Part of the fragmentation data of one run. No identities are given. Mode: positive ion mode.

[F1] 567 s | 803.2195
Dominant:
803.224
Minor:
117.090, 175.135, 226.951, 244.165, 342.215, 389.250, 398.882, 409.776, 438.287, 447.297, 467.313, 496.330, 525.347, 554.371, 583.385, 584.392, 612.424, 679.452, 732.647, 795.550, 800.547, 801.032, 801.542

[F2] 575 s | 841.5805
Dominant:
841.585
Intermediate:
226.951, 362.927
Minor:
158.966, 294.937, 430.921, 498.903, 588.794, 612.409, 827.310, 837.821, 838.009, 838.064, 838.317, 838.573, 838.821, 839.059, 839.528

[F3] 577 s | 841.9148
Dominant:
841.920
Intermediate:
226.950
Minor:
158.964, 294.938, 362.925, 430.909, 496.327, 525.339, 550.782, 554.872, 588.769, 826.826, 827.066, 827.310, 838.068, 838.566

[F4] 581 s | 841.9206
Dominant:
841.920
Intermediate:
226.952, 362.928
Minor:
117.092, 158.966, 294.937, 430.911, 583.389, 833.132, 838.074, 838.326, 838.578, 838.828, 839.309, 839.564

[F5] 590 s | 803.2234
Dominant:
803.222
Minor:
158.965, 226.952, 351.222, 380.246, 389.254, 409.270, 438.289, 438.787, 447.288, 467.310, 467.813, 496.338, 505.345, 525.351, 525.854, 554.367, 583.395, 583.881, 679.458, 732.652, 733.652, 737.495, 786.544, 795.546, 800.037, 801.292, 801.534

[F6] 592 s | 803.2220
Dominant:
803.224
Minor:
158.964, 226.952, 380.247, 380.757, 409.272, 409.771, 438.292, 447.296, 467.307, 467.814, 496.331, 525.352, 525.848, 554.371, 554.877, 583.392, 641.944, 679.448, 732.649, 737.494, 786.333, 789.857, 790.793, 799.059, 801.050, 801.276, 801.544

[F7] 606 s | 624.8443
Dominant:
622.029
Intermediate:
540.007, 623.032
Minor:
216.922, 226.952, 393.971, 455.987, 475.991, 477.991, 558.017

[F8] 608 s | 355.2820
Dominant:
355.282
Intermediate:
80.949, 90.978
Minor:
82.946, 158.962, 216.925, 222.909, 226.950

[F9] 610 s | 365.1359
Dominant:
90.977, 158.965, 365.136
Intermediate:
226.951
Minor:
184.888, 243.094

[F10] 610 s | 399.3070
Dominant:
399.309
Intermediate:
129.988
Minor:
90.977

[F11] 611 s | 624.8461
Dominant:
622.029
Intermediate:
540.006, 623.030
Minor:
226.951, 393.972, 455.985, 475.995, 477.984, 558.016

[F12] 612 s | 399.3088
Dominant:
399.308
Intermediate:
129.987
Minor:
90.978, 135.002, 397.295

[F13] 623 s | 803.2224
Dominant:
803.222
Intermediate:
226.952
Minor:
90.978, 129.990, 158.965, 216.921, 265.964, 294.939, 331.208, 362.930, 380.244, 409.274, 430.918, 438.289, 467.815, 525.357, 554.376, 621.407, 759.916, 768.757, 786.341, 786.525, 801.303, 801.558

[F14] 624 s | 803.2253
Dominant:
803.225
Intermediate:
226.953
Minor:
129.988, 158.964, 216.919, 265.964, 270.981, 430.913, 438.287, 467.814, 554.372, 583.897, 768.272, 768.522, 768.775, 777.924, 783.531, 786.328, 786.527, 786.722, 786.935, 789.694, 790.300, 791.290, 796.539, 801.040, 801.288, 801.547

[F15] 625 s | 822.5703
Dominant:
822.570
Intermediate:
802.888, 803.222, 803.556
Minor:
158.964, 216.921, 226.954, 265.962, 409.268, 496.333, 525.355, 554.875, 801.771, 803.890, 804.222, 804.564, 804.802, 805.037, 805.297, 805.790, 806.527, 806.947, 820.047

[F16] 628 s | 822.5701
Dominant:
822.570
Intermediate:
803.222
Minor:
90.978, 129.986, 158.964, 216.922, 226.953, 265.960, 438.289, 525.345, 525.852, 795.323, 795.530, 802.042, 802.886, 803.563, 803.887, 804.543, 804.798, 805.053, 805.298, 806.943, 819.841

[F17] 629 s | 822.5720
Dominant:
822.571
Intermediate:
803.219
Minor:
90.978, 158.965, 216.924, 218.922, 226.950, 243.939, 352.904, 467.818, 496.324, 612.424, 612.920, 621.419, 795.538, 801.801, 802.302, 802.889, 803.560, 803.895, 804.238, 804.548, 804.791, 805.297, 805.537, 805.799, 819.528, 820.327

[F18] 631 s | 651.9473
Dominant:
337.104
Intermediate:
226.950, 338.106, 651.946
Minor:
158.965, 240.920, 242.923, 243.942, 308.909, 339.110, 632.619, 649.446

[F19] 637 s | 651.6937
Dominant:
337.104, 651.698
Intermediate:
158.964, 226.952, 338.108
Minor:
90.978, 107.967, 129.986, 243.943, 308.901, 339.108, 649.433

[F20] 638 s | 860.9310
Dominant:
860.933
Intermediate:
226.950
Minor:
158.964, 216.926, 265.961, 352.901, 438.291, 456.844, 554.369, 849.069, 849.277

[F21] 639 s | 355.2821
Dominant:
355.281
Intermediate:
80.949, 90.978
Minor:
158.965

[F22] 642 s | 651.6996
Dominant:
337.104, 651.697
Intermediate:
226.952, 338.109
Minor:
158.965, 242.925, 243.943, 330.891, 337.048, 339.115, 648.630

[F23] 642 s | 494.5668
Dominant:
158.965, 226.951, 494.565
Intermediate:
90.977, 492.552

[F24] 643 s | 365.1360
Dominant:
90.977, 158.963, 365.136
Intermediate:
226.951
Minor:
243.101

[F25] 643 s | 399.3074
Dominant:
399.309
Intermediate:
129.988
Minor:
90.978, 197.976, 379.304, 397.299

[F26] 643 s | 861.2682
Dominant:
861.264
Minor:
158.967, 186.125, 216.925, 226.951, 265.964, 371.239, 420.883, 583.388, 822.916, 841.593

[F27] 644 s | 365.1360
Dominant:
90.977, 158.963, 365.137
Intermediate:
226.951
Minor:
243.098

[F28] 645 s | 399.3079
Dominant:
399.308
Intermediate:
129.987
Minor:
265.961, 397.284

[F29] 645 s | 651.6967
Dominant:
337.105, 651.698
Intermediate:
226.951, 338.109
Minor:
158.965, 242.924, 243.938, 362.927, 648.446, 648.631, 649.637

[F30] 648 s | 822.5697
Dominant:
822.572
Minor:
117.094, 158.964, 216.924, 226.951, 409.267, 409.769, 438.291, 467.318, 496.329, 496.828, 525.354, 554.374, 555.379, 584.395, 621.423, 641.446, 777.768, 786.714, 795.140, 803.216, 804.566, 804.800, 805.053, 806.528, 820.058, 820.786, 820.957

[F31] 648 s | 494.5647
Dominant:
494.567
Intermediate:
90.978, 158.964, 226.952, 492.554
Minor:
270.316

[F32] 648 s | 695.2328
Dominant:
226.951, 695.236
Intermediate:
90.978, 158.965, 216.921, 352.901
Minor:
80.950, 218.917, 227.951, 284.910, 362.923, 420.884, 692.466, 692.708, 693.078, 693.632

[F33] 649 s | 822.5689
Dominant:
822.570
Minor:
90.979, 158.965, 216.923, 226.951, 265.962, 273.184, 389.254, 438.287, 467.309, 496.328, 563.370, 583.388, 612.413, 641.434, 795.534, 802.877, 803.257, 804.550, 804.792, 805.054, 805.300, 805.566, 806.545, 806.755, 819.314

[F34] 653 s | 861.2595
Dominant:
861.265
Minor:
117.092, 158.964, 218.926, 226.951, 265.967, 352.904, 362.928, 496.327, 822.251, 850.756, 859.569, 859.732

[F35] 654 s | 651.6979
Dominant:
337.105, 651.696
Intermediate:
226.951, 338.108
Minor:
90.980, 129.989, 158.963, 175.953, 243.941, 266.284, 339.110, 420.846, 648.113, 648.442, 648.618, 648.784, 649.561, 649.630

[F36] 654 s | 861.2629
Dominant:
861.264
Minor:
158.963, 216.925, 226.952, 265.963, 583.386, 822.245, 822.573, 824.762, 841.579, 850.971

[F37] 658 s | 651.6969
Dominant:
337.106, 651.697
Intermediate:
226.953, 338.108
Minor:
90.979, 107.967, 158.964, 242.928, 243.943, 339.102, 648.450, 648.610, 648.779, 648.832, 649.456, 649.886

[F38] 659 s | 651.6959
Dominant:
337.105, 651.696
Intermediate:
226.952, 338.108
Minor:
90.975, 107.967, 129.990, 158.962, 243.944, 339.111, 648.102, 648.450, 648.625, 648.778, 649.124, 649.633

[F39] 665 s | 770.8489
Dominant:
226.952
Intermediate:
158.964, 362.926, 430.914, 768.281, 768.524, 768.709, 768.777, 769.027
Minor:
90.980, 265.963, 294.936, 733.292, 742.295, 742.500, 757.019, 757.266, 758.027, 758.279, 759.709, 759.923, 760.112, 760.296, 767.848, 768.023, 768.919, 769.106, 769.278

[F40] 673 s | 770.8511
Dominant:
226.952
Intermediate:
158.965, 362.925, 430.917, 768.027, 768.278, 768.522
Minor:
90.976, 227.958, 265.963, 294.938, 498.900, 742.102, 742.296, 742.708, 757.016, 757.258, 757.519, 759.502, 759.712, 759.902, 760.106, 768.716, 768.777, 768.924, 769.031, 769.128, 769.291

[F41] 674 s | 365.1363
Dominant:
90.978, 158.964, 365.136
Intermediate:
226.950
Minor:
163.074, 243.100

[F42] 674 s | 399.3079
Dominant:
399.308
Intermediate:
129.987
Minor:
90.977, 379.319

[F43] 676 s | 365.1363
Dominant:
90.977, 158.964, 365.136
Intermediate:
226.952
Minor:
163.076, 243.100

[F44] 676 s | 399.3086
Dominant:
399.310
Intermediate:
129.987
Minor:
85.998, 90.977, 158.968, 379.316, 397.292

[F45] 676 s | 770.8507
Dominant:
226.952
Intermediate:
158.964, 362.926, 430.912, 768.274, 768.521
Minor:
265.963, 294.941, 742.100, 742.295, 742.694, 757.011, 757.274, 757.520, 757.766, 759.907, 760.299, 760.512, 760.700, 767.526, 767.841, 768.021, 768.717, 768.779, 768.918, 769.027, 769.117, 769.308

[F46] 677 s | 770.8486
Dominant:
226.951
Intermediate:
158.964, 362.926, 430.913, 768.266, 768.527
Minor:
90.977, 227.952, 265.964, 294.938, 498.905, 742.292, 742.498, 757.015, 757.266, 757.522, 759.706, 759.911, 760.114, 760.508, 760.671, 768.023, 768.712, 768.777, 768.911, 769.025, 769.109, 769.279

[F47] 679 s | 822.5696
Dominant:
822.569
Minor:
158.964, 226.953, 243.940, 265.966, 409.267, 525.371, 554.381, 641.425, 790.028, 797.539, 797.930, 804.548, 804.811, 805.039, 805.325, 805.540, 806.341, 806.534, 806.734, 806.940, 807.146, 807.353

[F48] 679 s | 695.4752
Dominant:
226.951, 695.478
Intermediate:
158.965, 216.922
Minor:
90.977, 129.989, 218.919, 294.936, 352.894, 684.263, 692.658

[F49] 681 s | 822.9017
Dominant:
822.906
Intermediate:
226.953
Minor:
158.965, 216.920, 243.944, 265.962, 352.895, 409.262, 496.329, 554.384, 737.509, 797.743, 804.557, 804.803, 805.045, 805.297, 805.557, 806.351, 806.536, 806.747, 807.039, 807.344, 815.329, 819.815, 820.569

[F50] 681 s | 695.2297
Dominant:
226.952, 695.232
Intermediate:
158.966, 216.924
Minor:
90.975, 218.916, 294.940, 362.931, 420.888, 686.271, 693.059, 693.473

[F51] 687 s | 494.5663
Dominant:
494.567
Intermediate:
90.977, 158.965, 226.953, 492.551
Minor:
242.289, 270.320, 271.325

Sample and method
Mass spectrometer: impact
Method: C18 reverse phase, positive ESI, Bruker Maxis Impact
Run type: blank
Dataset: SEED Grants - - Fecal
